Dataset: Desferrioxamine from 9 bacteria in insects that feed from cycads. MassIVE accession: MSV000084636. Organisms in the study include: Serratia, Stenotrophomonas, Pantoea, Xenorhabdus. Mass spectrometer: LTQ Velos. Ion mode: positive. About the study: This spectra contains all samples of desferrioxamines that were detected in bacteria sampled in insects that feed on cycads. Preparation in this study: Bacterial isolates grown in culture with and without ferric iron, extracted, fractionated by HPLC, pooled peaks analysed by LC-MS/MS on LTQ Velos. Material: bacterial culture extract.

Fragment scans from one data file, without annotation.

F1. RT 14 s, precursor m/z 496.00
m/z  Abund
183.0426  2
211.0096  2
286.1029  4
328.1545  5
339.9484  3
351.1132  58
351.7562  2
379.1086  100
381.1157  3
383.1154  8
397.0935  3
421.1756  3
432.0569  2
450.1277  9
452.0386  5
468.0498  3
478.0943  58
479.0432  2

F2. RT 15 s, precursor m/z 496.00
m/z  Abund
211.0096  2
286.1033  3
328.1533  5
339.9511  3
351.1126  57
351.7530  2
365.1582  2
379.1097  100
381.1150  3
383.1161  8
397.1156  3
421.1756  2
432.0521  2
450.1303  9
452.0444  5
468.0410  3
478.0960  58
479.0419  2

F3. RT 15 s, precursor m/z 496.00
m/z  Abund
211.0097  2
286.1040  3
328.1524  5
339.9511  3
351.1135  57
351.7524  2
365.1643  2
379.1091  100
381.1141  3
383.1009  7
397.1148  3
421.1456  2
432.0462  2
450.1313  9
452.0478  5
468.0463  3
478.0942  58
479.0422  2

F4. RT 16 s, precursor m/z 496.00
m/z  Abund
211.0097  2
286.1036  3
328.1497  5
339.9503  3
351.1132  57
351.7518  2
365.1541  2
379.1086  100
381.1130  3
383.1138  8
397.1110  3
421.1453  2
432.0459  2
450.1189  10
452.0509  6
468.0438  3
478.0957  59
479.0400  2

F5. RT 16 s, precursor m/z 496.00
m/z  Abund
211.0109  2
286.0991  3
328.1465  5
339.9547  3
351.1311  58
365.1541  2
379.1079  100
381.1126  3
383.1152  8
397.1098  3
399.0417  2
421.1708  2
432.0410  2
450.1214  10
452.0603  6
468.0507  3
478.0943  58
479.0398  2

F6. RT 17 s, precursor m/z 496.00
m/z  Abund
211.0114  2
286.0995  3
328.1516  5
339.9635  3
351.1301  59
365.1696  2
379.1078  100
381.1127  3
383.1133  8
397.1093  3
399.0421  2
421.1708  2
432.0382  2
450.1224  10
452.0583  6
468.0508  3
478.0962  60
479.0404  2

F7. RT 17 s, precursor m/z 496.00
m/z  Abund
211.0075  2
286.0991  3
328.1503  5
339.9586  3
351.1299  59
365.1622  2
379.1068  100
381.1128  3
383.1132  8
397.1159  3
399.0471  2
421.1725  2
432.0433  2
450.1257  10
452.0575  6
468.0745  3
478.0956  61
479.0475  2

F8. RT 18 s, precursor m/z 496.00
m/z  Abund
211.0075  2
286.0991  3
328.1470  5
339.9588  3
351.1239  58
365.0868  2
379.1075  100
381.1291  3
383.1123  8
397.1188  4
399.0548  2
421.1725  2
432.0485  2
450.1269  10
452.0490  6
468.0869  4
478.0964  61
479.0465  3

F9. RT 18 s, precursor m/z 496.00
m/z  Abund
211.0086  2
286.0916  3
328.1473  5
339.9541  3
351.1323  58
365.0811  2
379.1091  100
381.1331  3
383.1076  8
397.1221  4
399.0858  2
421.1637  2
432.0510  2
450.1251  10
452.0388  7
468.0800  4
478.0979  61
479.0520  3

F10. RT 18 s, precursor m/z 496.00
m/z  Abund
183.0349  2
211.0153  2
286.0811  3
328.1360  5
339.9480  2
351.1145  58
365.1487  2
379.1116  100
381.1037  3
383.1018  7
397.1157  3
421.1525  2
432.1086  2
450.1201  10
452.0387  5
468.0946  3
478.0949  57
479.0422  2

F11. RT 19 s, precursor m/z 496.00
m/z  Abund
183.0330  2
211.0126  2
286.0910  3
328.1328  5
339.9507  3
351.1179  58
365.1475  2
379.1112  100
381.1070  3
383.1025  7
397.1154  3
421.1456  2
432.1131  2
450.1201  10
452.0413  5
468.0859  3
478.0905  58
479.0368  2

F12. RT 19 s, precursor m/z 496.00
m/z  Abund
183.0359  2
211.0076  2
286.0908  3
328.1335  5
339.9479  3
351.1067  55
379.1090  100
381.0981  3
383.1033  7
397.1201  3
399.0810  2
421.1328  2
432.0435  2
450.1158  10
452.0401  5
468.0787  3
478.0851  57
479.0329  2

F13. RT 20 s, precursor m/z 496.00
m/z  Abund
211.0074  2
286.0863  3
328.1339  5
339.9619  3
351.1069  55
365.0867  1
379.1098  100
381.1163  3
383.1038  7
397.1183  3
399.0659  2
421.1376  2
432.0488  2
450.1160  10
452.0521  5
468.0895  3
478.0858  57
479.0415  2

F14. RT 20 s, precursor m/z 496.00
m/z  Abund
211.0148  2
286.0904  3
328.1367  6
339.9507  4
351.1161  56
365.0870  1
379.1078  100
381.1118  3
383.0881  7
397.1202  3
399.0650  2
421.1310  2
432.0571  2
450.1208  10
452.0498  5
468.0809  4
478.0844  57
479.0450  2

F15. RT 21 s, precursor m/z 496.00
m/z  Abund
211.0019  2
286.0856  3
328.1392  6
339.9408  4
351.1160  57
365.1503  2
379.1076  100
381.0992  3
383.1101  7
397.1184  3
399.0497  2
421.1345  2
432.0540  2
450.1259  10
452.0455  5
468.0785  4
478.0793  56
479.0174  3

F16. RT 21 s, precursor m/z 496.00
m/z  Abund
211.0005  1
286.0795  1
328.1349  3
339.9470  2
351.1140  27
379.1080  47
381.0871  1
383.1057  3
397.1148  2
399.0644  1
421.1345  1
432.0592  1
450.1276  5
452.0453  2
468.0891  2
478.0796  27
479.0197  1
496.0060  100

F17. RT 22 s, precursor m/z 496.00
m/z  Abund
211.0027  1
286.0786  1
328.1373  3
339.9471  2
351.1113  26
379.1092  45
381.0849  1
383.1019  3
397.1131  1
399.0659  1
421.1294  1
432.0627  1
450.1294  4
452.0444  3
468.0880  2
478.0807  27
479.0226  1
496.0071  100

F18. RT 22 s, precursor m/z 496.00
m/z  Abund
210.9982  1
286.0750  1
328.1357  2
339.9559  2
351.1144  25
379.0967  45
381.0909  1
383.0967  3
397.1083  1
399.0509  1
421.1307  1
432.0712  1
450.1204  5
452.0485  3
468.0938  2
478.0819  27
479.1027  1
496.0053  100

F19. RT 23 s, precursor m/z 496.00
m/z  Abund
211.0007  1
286.0783  1
328.1370  2
339.9583  2
351.1146  25
379.0970  44
381.0909  1
383.0933  3
397.1112  2
399.0491  1
421.1315  1
432.0653  1
450.1053  5
452.0479  3
468.0679  2
478.0831  27
479.1020  1
496.0055  100

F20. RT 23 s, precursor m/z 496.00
m/z  Abund
183.1309  1
211.0950  1
286.0936  2
328.1643  5
339.9642  2
351.1331  56
351.7554  2
379.1344  100
381.1060  2
383.1055  4
397.1237  2
421.1330  1
432.0636  1
450.1354  9
452.0451  3
468.0703  2
478.1175  51
479.1101  2

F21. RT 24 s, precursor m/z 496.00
m/z  Abund
183.1295  1
211.0143  1
286.0945  2
328.1646  5
339.9664  2
351.1334  56
351.7527  2
379.1348  100
381.1091  2
383.1046  4
397.1204  2
421.1394  1
432.0638  1
450.1466  9
452.0446  3
468.0601  2
478.1174  51
479.1180  2

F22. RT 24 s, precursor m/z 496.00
m/z  Abund
183.1207  1
211.0700  1
286.0881  2
328.1643  5
339.9573  3
351.1270  56
351.7581  2
379.1328  100
381.1034  2
383.1086  4
397.1210  2
421.1393  1
432.0707  1
450.1461  9
452.0404  3
468.0586  2
478.1162  52
479.1146  2

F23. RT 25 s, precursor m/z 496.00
m/z  Abund
183.1217  1
211.0274  1
286.0886  2
328.1631  5
339.9596  3
351.1317  56
351.7527  2
379.1313  100
381.1079  2
383.1227  5
397.1224  2
421.1403  1
432.0768  1
450.1454  9
452.0491  3
468.0621  2
478.1125  53
479.1237  2

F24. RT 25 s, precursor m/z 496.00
m/z  Abund
183.1084  1
211.0186  1
286.0927  2
328.1637  5
339.9619  2
351.1293  56
351.7547  2
379.1284  100
381.1171  2
383.1222  5
397.1198  2
421.1364  1
432.0820  1
450.1433  9
452.0483  3
468.0596  2
478.1155  53
479.1266  2

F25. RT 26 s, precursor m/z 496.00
m/z  Abund
183.1005  1
211.0143  1
286.0849  2
328.1583  5
339.9606  2
351.1219  57
351.7485  2
379.1195  100
381.1141  2
383.1202  5
397.1199  2
421.1408  2
432.0745  1
450.1266  9
452.0439  3
468.0728  2
478.1088  53
479.1177  2

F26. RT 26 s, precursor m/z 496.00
m/z  Abund
183.0416  1
211.0127  1
286.0845  2
328.1555  5
339.9573  2
351.1182  57
351.7440  2
379.1172  100
381.1180  2
383.1182  5
397.1205  2
421.1415  2
432.0735  1
450.1246  9
452.0466  3
468.0698  2
478.1021  54
479.1143  2

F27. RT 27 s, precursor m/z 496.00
m/z  Abund
183.0456  1
211.0198  1
286.0834  2
328.1551  5
339.9587  2
351.1185  57
351.7527  2
379.1177  100
381.1241  2
383.1178  5
397.1240  2
421.1421  2
432.0745  1
450.1267  9
452.0478  3
468.0681  2
478.1029  55
479.0317  2

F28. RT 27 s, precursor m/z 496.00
m/z  Abund
183.0627  1
211.0227  1
286.0890  2
328.1614  5
339.9990  3
351.1157  56
351.7621  2
379.1230  100
381.1169  2
383.1266  4
397.1201  1
421.1611  2
450.1457  9
452.0613  2
468.0689  2
478.1009  54
479.0322  1

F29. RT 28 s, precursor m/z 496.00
m/z  Abund
183.0488  1
211.0478  1
286.0857  3
328.1589  5
339.9984  4
351.1175  56
351.7577  2
379.1218  100
381.1183  2
383.1259  5
397.1141  1
421.1812  2
432.0655  1
450.1463  9
452.0695  3
468.0673  2
478.1009  55
479.0259  1

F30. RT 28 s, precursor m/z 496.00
m/z  Abund
183.0466  1
211.0200  1
286.0869  3
328.1607  5
339.9918  4
351.1177  56
351.7592  2
379.1218  100
381.1125  2
383.1263  5
397.1093  2
421.1789  2
432.0687  1
450.1406  9
452.0528  3
468.0740  2
478.1017  55
479.0310  1

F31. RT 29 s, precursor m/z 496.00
m/z  Abund
183.0466  1
211.0194  1
286.0866  3
328.1606  5
339.9908  4
351.1183  57
351.7576  2
379.1218  100
381.1154  2
383.1262  5
397.1082  2
421.1786  2
432.0688  1
450.1410  9
452.0558  3
468.0692  2
478.1018  55
479.0364  2

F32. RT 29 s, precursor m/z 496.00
m/z  Abund
183.0471  2
211.0220  2
286.0903  3
328.1601  5
339.9935  4
351.1196  57
351.7517  2
379.1221  100
381.1170  3
383.1213  5
397.1072  2
421.1756  2
432.0685  1
450.1416  9
452.0548  3
468.0748  2
478.1026  55
479.0424  2

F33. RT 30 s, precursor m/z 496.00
m/z  Abund
183.0439  2
211.0155  2
286.0905  3
328.1599  5
339.9861  4
351.1345  60
379.1205  100
381.1125  3
383.1198  5
397.1044  2
421.1751  2
432.0818  2
450.1398  9
452.0678  3
468.0685  2
478.1021  55
479.0389  2

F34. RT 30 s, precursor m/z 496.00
m/z  Abund
183.0448  2
211.0150  2
215.1079  1
286.0889  3
328.1581  5
339.9847  4
351.1332  60
379.1194  100
381.1112  3
383.1175  5
397.0991  2
421.1704  2
432.0802  2
450.1380  9
452.0506  3
468.0735  2
478.1009  55
479.0378  2

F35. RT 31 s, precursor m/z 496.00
m/z  Abund
183.0419  2
211.0145  2
215.1110  1
286.0932  3
328.1576  5
339.9781  7
351.1334  61
379.1167  100
381.1097  3
383.1174  5
397.0923  2
421.1707  2
432.0796  2
450.1334  9
452.0562  3
468.0630  2
478.1003  56
479.0313  2

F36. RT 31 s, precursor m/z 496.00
m/z  Abund
183.0440  2
211.0207  2
286.0927  3
328.1555  5
339.9764  7
351.1387  62
379.1154  100
381.1166  3
383.1181  6
397.0897  2
421.1726  2
432.0796  2
450.1331  9
452.0524  3
468.0565  2
478.1016  56
479.0353  2

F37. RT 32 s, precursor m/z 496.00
m/z  Abund
183.0436  2
211.0352  2
286.0916  3
328.1555  5
339.9718  8
351.1287  61
379.1138  100
381.1151  3
383.1171  6
397.0898  2
421.1793  2
432.0764  2
450.1332  9
452.0589  3
468.0579  2
478.1006  56
479.0474  2

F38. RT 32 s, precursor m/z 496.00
m/z  Abund
183.0447  2
211.0352  2
286.0915  3
328.1576  5
339.9724  7
351.1292  61
379.1143  100
381.1164  3
383.1190  6
397.0906  2
421.1812  2
432.0777  2
450.1342  9
452.0585  3
468.0599  2
478.1011  56
479.0469  2
